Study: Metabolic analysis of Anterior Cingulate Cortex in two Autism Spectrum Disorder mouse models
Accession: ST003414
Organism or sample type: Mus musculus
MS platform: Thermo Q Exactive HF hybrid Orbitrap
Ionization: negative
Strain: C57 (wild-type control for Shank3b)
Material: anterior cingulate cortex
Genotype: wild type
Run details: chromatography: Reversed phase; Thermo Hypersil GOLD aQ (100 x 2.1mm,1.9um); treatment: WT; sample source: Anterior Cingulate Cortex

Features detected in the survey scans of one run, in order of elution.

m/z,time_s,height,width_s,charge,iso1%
866.4671,944,2.8e5,8,1,55
763.3274,944,2.5e5,64,-,-
820.5182,945,1.6e5,29,-,-
361.3121,945,1.3e5,7,-,-
896.5681,946,1.6e5,20,1,65
745.5050,946,1.1e5,14,-,-
451.3265,946,1.0e5,15,-,-
832.5147,947,5.1e5,20,1,54
888.6265,947,3.9e5,22,-,-
872.5700,947,2.5e5,9,-,-
115.9233,947,1.9e5,5,-,-
252.9290,947,9.8e4,32,-,-
401.3280,948,3.4e5,6,1,28
267.2698,948,2.9e5,6,-,-
688.4061,948,2.8e5,58,-,-
858.6692,948,2.5e5,12,1,51
802.9483,948,1.7e5,17,-,-
772.9376,948,1.5e5,17,-,-
782.4992,948,1.2e5,18,-,-
798.6491,949,4.9e5,12,1,55
838.5634,949,4.3e5,25,1,58
381.3171,949,2.2e5,5,-,-
499.2536,949,1.6e5,4,-,-
826.5990,949,9.5e4,9,-,-
805.6122,950,4.0e5,14,1,43
836.5075,950,2.3e5,8,1,49
645.5074,950,1.8e5,12,-,-
715.5767,950,1.2e5,12,-,-
846.5536,950,1.1e5,8,-,-
861.5466,951,1.2e5,10,-,-
477.3595,951,1.2e5,9,-,-
217.9623,951,1.1e5,50,-,-
417.3384,951,9.3e4,6,-,-
812.5098,952,3.0e5,9,1,51
435.1342,952,1.9e5,26,-,-
1256.9317,952,1.7e5,5,-,-
644.5040,953,4.5e5,12,-,-
917.5416,953,2.0e5,21,1,59
267.0146,953,9.7e4,33,-,-
801.9444,954,4.1e5,16,2,79
718.5414,954,3.6e5,15,-,-
771.9334,954,3.3e5,17,2,91
888.5743,954,3.2e5,13,1,59
628.3829,954,2.1e5,55,1,32
874.5812,954,2.0e5,15,-,-
837.6040,954,1.8e5,34,-,-
906.5710,954,1.4e5,15,-,-
770.5336,954,1.2e5,9,-,-
830.5940,954,1.0e5,22,-,-
647.3316,955,4.1e5,26,1,48
768.5335,955,2.9e5,13,-,-
792.6640,955,1.3e5,13,1,42
173.9553,955,1.2e5,79,-,-
823.6211,955,1.2e5,14,-,-
691.3384,955,1.1e5,31,1,61
444.2441,955,1.1e5,32,-,-
792.5083,955,1.0e5,9,-,-
732.5574,956,2.5e5,13,1,54
729.4712,956,1.0e5,14,-,-
706.4802,956,9.4e4,14,-,-
778.5623,957,4.0e5,14,1,54
796.5189,957,2.4e5,26,1,42
875.5849,957,9.6e4,13,-,-
647.4675,958,7.0e5,15,1,40
822.6169,958,4.4e5,21,-,-
864.5079,958,4.1e5,16,-,-
795.5211,958,2.3e5,19,-,-
198.1446,958,2.2e5,14,-,-
702.5464,958,1.6e5,13,1,50
719.5443,958,1.5e5,15,-,-
842.5572,958,1.0e5,13,-,-
431.2191,958,1.0e5,35,-,-
198.3955,958,9.5e4,12,-,-
873.5730,959,1.4e5,11,-,-
868.5318,959,1.3e5,17,-,-
897.6458,959,9.5e4,9,-,-
465.3062,960,6.1e5,11,1,32
808.5168,961,1.1e5,31,-,-
908.6062,962,2.4e5,11,1,61
870.6192,963,1.3e5,10,-,-
415.1824,963,1.2e5,69,-,-
754.5043,963,1.0e5,9,-,-
396.3489,964,3.4e5,5,-,-
896.6425,964,1.7e5,13,-,-
182.9791,964,1.7e5,81,-,-
115.9237,965,2.4e5,4,-,-
465.3413,965,1.7e5,18,-,-
115.8997,965,1.6e5,20,-,-
771.5200,965,1.5e5,10,-,-
1062.0209,965,1.5e5,32,2,168
1236.5331,965,1.1e5,13,-,-
724.4232,965,9.4e4,23,-,-
931.4963,966,2.9e5,25,2,86
1111.4869,966,1.1e5,14,-,-
898.5812,966,9.7e4,18,-,-
822.5324,967,3.9e5,10,1,50
778.5077,967,3.0e5,7,1,44
665.3950,967,2.3e5,18,1,54
259.9997,967,1.8e5,77,-,-
860.5054,967,1.4e5,5,1,55
662.3615,967,1.1e5,36,-,-
747.3715,967,9.9e4,73,-,-
757.3350,968,8.5e5,35,1,61
699.4195,968,5.4e5,45,-,-
862.4359,968,3.9e5,6,1,61
725.3089,968,1.9e5,35,1,56
200.9897,968,1.6e5,84,-,-
642.3990,968,1.5e5,40,-,-
759.3872,968,1.3e5,35,-,-
865.5788,968,1.2e5,10,-,-
765.3247,968,1.2e5,74,-,-
739.3963,968,1.1e5,28,-,-
190.6277,968,1.1e5,5,-,-
427.2018,969,1.1e6,38,1,29
363.3276,969,2.4e5,9,-,-
688.3756,969,1.3e5,14,-,-
671.3879,969,1.3e5,62,-,-
485.2256,969,1.1e5,19,-,-
215.0053,969,1.1e5,49,-,-
711.4382,969,1.0e5,16,-,-
663.3580,969,1.0e5,35,-,-
619.4447,969,9.8e4,36,-,-
325.3119,969,2.8e5,11,-,-
989.5399,969,2.5e5,43,1,79
661.3597,969,2.3e5,40,-,-
695.4691,969,2.1e5,6,1,54
168.9635,969,1.9e5,82,-,-
604.4315,969,1.7e5,34,-,-
623.5382,969,1.7e5,5,-,-
226.1818,969,1.7e5,5,-,-
591.4135,969,1.5e5,45,1,41
323.1887,969,1.5e5,53,-,-
723.4185,969,1.5e5,24,-,-
819.5244,969,1.1e5,9,-,-
1003.5558,969,9.8e4,30,-,-
807.5493,969,9.5e4,21,-,-
778.5789,970,9.5e5,11,1,46
605.4285,970,6.2e5,46,-,-
744.5570,970,5.7e5,14,1,50
794.5487,970,5.0e5,15,1,45
653.4135,970,2.8e5,27,-,-
596.5277,970,2.6e5,7,1,39
697.4224,970,2.6e5,32,1,69
204.8993,970,2.1e5,14,-,-
536.5063,970,1.8e5,8,-,-
679.4095,970,1.5e5,22,-,-
732.4946,970,1.5e5,15,-,-
338.2082,970,1.2e5,40,-,-
819.6871,970,1.2e5,12,3,75
392.2352,970,1.2e5,34,-,-
174.9345,970,1.1e5,77,-,-
441.2174,970,1.1e5,37,-,-
926.5796,970,1.1e5,12,-,-
866.6132,970,9.6e4,17,-,-
753.3012,970,9.3e4,11,-,-
804.5785,971,8.6e5,15,1,45
699.3661,971,6.5e5,46,1,58
699.4989,971,5.7e5,18,1,52
204.6483,971,4.3e5,14,-,-
911.6167,971,3.9e5,26,1,74
900.5983,971,3.3e5,20,-,-
874.4723,971,2.5e5,8,1,74
773.6185,971,1.8e5,41,1,68
204.6545,971,1.6e5,13,-,-
818.1578,971,1.6e5,12,1,66
621.4427,971,1.6e5,51,1,56
124.0119,971,9.4e4,44,-,-
750.5468,972,1.1e6,8,1,42
487.1689,972,6.4e5,78,1,31
593.4111,972,5.0e5,31,1,39
890.5252,972,4.1e5,18,1,64
818.5218,972,2.7e5,6,2,76
115.9232,972,2.6e5,7,-,-
713.3794,972,2.2e5,29,1,63
232.0049,972,1.8e5,61,-,-
776.4901,972,1.4e5,4,-,-
971.5828,972,1.3e5,32,1,87
856.6101,972,1.2e5,16,-,-
757.4432,972,1.1e5,40,-,-
818.1924,972,1.1e5,12,-,-
925.5775,972,1.1e5,19,-,-
838.6418,972,1.0e5,13,-,-
347.2438,972,1.0e5,27,-,-
1471.7781,972,1.0e5,7,-,-
771.4823,972,9.7e4,17,-,-
851.5956,973,7.5e5,33,1,72
788.5479,973,6.1e5,34,1,55
473.1531,973,5.2e5,109,1,35
108.9966,973,4.6e5,85,-,-
758.5726,973,4.0e5,16,1,52
1089.9812,973,3.1e5,17,2,171
932.5875,973,2.5e5,20,1,59
916.5918,973,2.4e5,19,1,56
701.5097,973,2.1e5,11,1,57
707.6790,973,1.9e5,17,3,104
501.1843,973,1.8e5,39,1,38
755.4849,973,1.7e5,20,-,-
728.5267,973,1.6e5,12,-,-
654.4153,973,1.6e5,23,1,41
461.3648,973,1.3e5,9,-,-
